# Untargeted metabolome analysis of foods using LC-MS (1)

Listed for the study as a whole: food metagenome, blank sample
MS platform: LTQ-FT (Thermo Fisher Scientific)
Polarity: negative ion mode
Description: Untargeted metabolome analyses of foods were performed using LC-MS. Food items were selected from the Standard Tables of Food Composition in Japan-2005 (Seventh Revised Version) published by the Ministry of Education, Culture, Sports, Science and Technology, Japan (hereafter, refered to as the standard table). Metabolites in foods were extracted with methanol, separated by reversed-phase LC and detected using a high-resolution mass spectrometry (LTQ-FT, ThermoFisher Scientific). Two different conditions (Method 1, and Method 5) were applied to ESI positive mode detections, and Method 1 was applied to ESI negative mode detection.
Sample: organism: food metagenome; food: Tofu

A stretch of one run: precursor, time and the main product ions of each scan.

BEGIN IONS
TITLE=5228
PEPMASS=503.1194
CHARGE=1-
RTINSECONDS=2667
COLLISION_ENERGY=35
253.066 705
457.197 999
END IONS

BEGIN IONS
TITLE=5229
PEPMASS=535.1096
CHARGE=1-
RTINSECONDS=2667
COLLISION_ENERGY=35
166.969 46
172.963 154
191.001 41
193.052 72
235.056 43
261.173 27
297.188 160
323.154 68
341.069 999
359.112 127
367.164 937
385.052 25
516.846 68
END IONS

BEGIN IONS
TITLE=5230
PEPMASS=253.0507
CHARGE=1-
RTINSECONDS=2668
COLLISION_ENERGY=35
128.935 150
179.113 370
184.988 237
196.122 545
209.110 999
224.172 875
END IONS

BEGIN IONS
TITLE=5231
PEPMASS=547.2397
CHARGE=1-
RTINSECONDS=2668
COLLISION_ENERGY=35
217.106 25
232.775 111
253.094 108
256.218 32
293.013 518
307.373 55
311.095 770
323.206 42
341.297 103
349.404 102
385.225 44
403.261 108
445.201 77
449.168 32
472.232 28
500.811 999
502.164 43
502.965 36
504.364 35
510.957 180
528.067 73
529.193 239
END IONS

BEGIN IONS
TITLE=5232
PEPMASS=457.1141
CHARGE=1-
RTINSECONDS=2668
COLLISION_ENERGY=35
252.066 664
253.066 999
295.137 55
397.225 176
END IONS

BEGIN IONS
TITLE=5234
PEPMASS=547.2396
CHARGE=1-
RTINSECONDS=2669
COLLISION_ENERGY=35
232.771 85
244.310 21
252.923 34
293.007 414
310.933 999
341.115 72
349.192 30
385.131 60
403.319 125
417.365 27
443.398 20
445.414 165
451.052 20
500.383 188
501.081 867
503.017 42
508.394 36
509.169 50
511.181 53
528.281 45
529.359 125
END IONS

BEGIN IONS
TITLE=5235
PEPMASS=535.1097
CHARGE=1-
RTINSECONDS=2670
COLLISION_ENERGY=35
167.124 45
172.993 159
193.077 66
235.145 40
261.134 29
297.121 119
323.110 78
341.173 999
359.106 92
367.155 858
385.167 28
516.931 79
END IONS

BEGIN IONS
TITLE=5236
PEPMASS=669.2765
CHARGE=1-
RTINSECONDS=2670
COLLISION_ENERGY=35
363.304 999
377.230 31
405.128 109
507.222 57
525.143 72
625.295 127
END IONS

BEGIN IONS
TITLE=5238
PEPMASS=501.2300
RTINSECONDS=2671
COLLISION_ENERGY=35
197.033 109
267.263 276
287.119 111
298.342 184
303.057 118
311.279 306
318.327 184
339.034 668
340.334 132
372.376 462
389.038 124
398.433 420
399.388 175
441.400 491
455.211 181
455.939 235
457.254 999
458.130 111
463.106 118
465.497 887
483.265 732
492.032 116
END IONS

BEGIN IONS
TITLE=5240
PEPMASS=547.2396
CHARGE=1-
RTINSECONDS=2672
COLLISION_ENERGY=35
232.869 109
253.028 23
293.039 462
297.097 22
304.231 27
310.970 999
323.324 31
341.248 59
384.361 29
385.143 85
403.330 56
445.049 23
484.778 43
487.665 42
500.325 81
501.029 994
503.269 31
505.075 26
511.374 22
528.300 32
529.324 76
END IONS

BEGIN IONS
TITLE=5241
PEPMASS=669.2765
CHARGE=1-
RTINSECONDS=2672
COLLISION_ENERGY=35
363.233 999
377.239 34
405.184 94
507.296 46
525.045 61
625.185 130
END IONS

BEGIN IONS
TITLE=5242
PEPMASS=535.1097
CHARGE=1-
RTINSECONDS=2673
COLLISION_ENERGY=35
167.100 42
172.936 129
191.007 33
193.109 85
235.055 48
297.160 132
323.208 53
341.054 999
349.068 22
359.117 118
367.166 875
516.898 42
END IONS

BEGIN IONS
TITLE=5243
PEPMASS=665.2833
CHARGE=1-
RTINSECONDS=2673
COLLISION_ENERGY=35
508.321 95
573.364 76
587.384 65
605.314 999
615.324 106
626.940 20
629.206 80
633.301 255
647.310 591
END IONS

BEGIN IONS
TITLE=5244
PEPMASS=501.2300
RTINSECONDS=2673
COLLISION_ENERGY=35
148.965 133
233.243 98
237.133 169
241.177 75
273.077 98
286.211 134
311.124 234
332.283 80
339.145 999
391.226 87
397.376 76
399.222 360
406.043 126
429.427 188
439.271 140
455.284 586
457.377 375
458.250 113
465.336 152
466.438 210
481.350 189
483.275 298
END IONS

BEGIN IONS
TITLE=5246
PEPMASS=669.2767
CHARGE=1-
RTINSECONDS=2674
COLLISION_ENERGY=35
363.234 999
377.222 37
405.291 96
507.299 52
525.044 67
625.263 131
END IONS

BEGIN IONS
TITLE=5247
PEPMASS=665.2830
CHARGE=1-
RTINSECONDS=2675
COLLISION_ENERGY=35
476.321 21
508.346 105
573.378 82
587.372 69
605.321 999
615.315 85
629.258 78
633.327 248
647.342 543
END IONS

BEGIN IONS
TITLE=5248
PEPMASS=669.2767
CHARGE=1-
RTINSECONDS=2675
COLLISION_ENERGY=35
363.247 999
364.380 53
377.228 32
405.198 100
507.335 62
525.044 89
625.216 210
626.279 33
END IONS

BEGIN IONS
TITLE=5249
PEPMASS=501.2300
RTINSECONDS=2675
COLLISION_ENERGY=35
233.051 106
246.041 98
247.115 85
278.276 190
292.929 170
311.155 124
339.165 595
341.304 87
357.421 192
371.336 212
399.453 999
416.290 104
418.894 81
421.494 108
441.093 104
454.817 95
457.292 478
463.460 107
465.454 89
466.419 110
482.174 92
483.321 316
END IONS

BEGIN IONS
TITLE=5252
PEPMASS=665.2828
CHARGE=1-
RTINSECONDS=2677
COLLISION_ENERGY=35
476.264 22
508.327 108
573.351 75
587.394 70
605.286 999
615.375 94
629.161 74
633.415 216
647.300 603
END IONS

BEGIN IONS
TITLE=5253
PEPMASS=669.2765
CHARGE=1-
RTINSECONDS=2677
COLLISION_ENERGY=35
363.246 999
364.301 49
377.215 29
405.206 99
507.273 61
525.044 80
625.198 204
626.285 31
END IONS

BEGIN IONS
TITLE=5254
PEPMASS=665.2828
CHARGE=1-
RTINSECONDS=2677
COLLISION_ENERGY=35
508.293 97
509.361 49
573.308 62
574.333 34
587.335 57
588.327 32
605.325 999
606.315 489
615.346 67
616.339 36
628.026 20
629.326 52
630.296 36
633.363 209
634.385 103
647.291 551
648.275 287
END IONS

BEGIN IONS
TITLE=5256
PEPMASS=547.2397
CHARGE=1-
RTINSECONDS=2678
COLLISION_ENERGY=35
233.795 61
293.141 282
294.079 73
297.296 82
311.104 513
312.067 341
325.373 62
339.722 52
341.278 156
384.932 162
386.239 65
403.349 189
417.361 58
447.072 54
458.097 51
475.414 51
500.794 115
501.936 999
504.383 160
512.255 193
529.236 250
530.375 76
END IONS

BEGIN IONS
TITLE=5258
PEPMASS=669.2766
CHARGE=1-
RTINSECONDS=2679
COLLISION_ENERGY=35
363.228 999
364.246 381
377.244 34
405.139 94
406.288 34
507.285 82
508.341 52
525.047 82
526.166 37
625.259 199
626.282 130
END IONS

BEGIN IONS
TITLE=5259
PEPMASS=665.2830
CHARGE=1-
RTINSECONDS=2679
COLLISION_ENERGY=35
508.283 92
509.412 51
573.260 57
574.442 41
587.359 66
588.345 41
605.340 999
606.323 531
615.335 66
616.363 52
629.365 45
630.351 39
633.376 192
634.375 105
647.302 533
648.284 330
END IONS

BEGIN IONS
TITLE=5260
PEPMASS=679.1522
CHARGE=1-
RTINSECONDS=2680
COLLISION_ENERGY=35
335.233 68
619.256 36
635.309 999
647.277 25
END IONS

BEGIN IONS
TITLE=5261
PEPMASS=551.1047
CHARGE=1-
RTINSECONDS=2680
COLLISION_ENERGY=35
166.992 203
170.946 40
206.990 35
235.152 156
278.996 83
323.078 43
339.063 31
383.076 428
446.856 62
491.047 999
515.098 45
533.134 30
END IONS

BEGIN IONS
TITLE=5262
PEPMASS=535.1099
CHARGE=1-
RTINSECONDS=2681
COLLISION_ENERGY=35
167.060 42
172.894 104
173.991 23
191.032 32
193.008 41
235.150 26
261.194 26
297.136 107
298.072 39
323.023 61
324.167 22
341.070 999
342.067 341
359.088 110
360.159 36
367.070 817
368.150 363
391.302 27
406.253 30
491.325 24
517.238 107
518.140 40
END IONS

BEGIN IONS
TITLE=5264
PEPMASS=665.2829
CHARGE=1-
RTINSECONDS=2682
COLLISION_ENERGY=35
508.329 91
509.315 76
573.504 44
574.422 53
587.314 56
588.400 49
605.311 999
606.324 896
615.348 59
616.321 75
628.061 31
629.406 46
630.326 65
633.342 161
634.361 163
647.332 574
648.277 539
END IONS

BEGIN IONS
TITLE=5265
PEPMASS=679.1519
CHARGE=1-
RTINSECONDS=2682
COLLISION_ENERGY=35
335.226 64
635.212 999
END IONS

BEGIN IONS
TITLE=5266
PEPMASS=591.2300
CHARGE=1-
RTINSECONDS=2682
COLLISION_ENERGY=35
223.222 70
267.205 147
339.064 52
341.196 42
369.243 259
429.197 999
505.169 23
545.200 21
END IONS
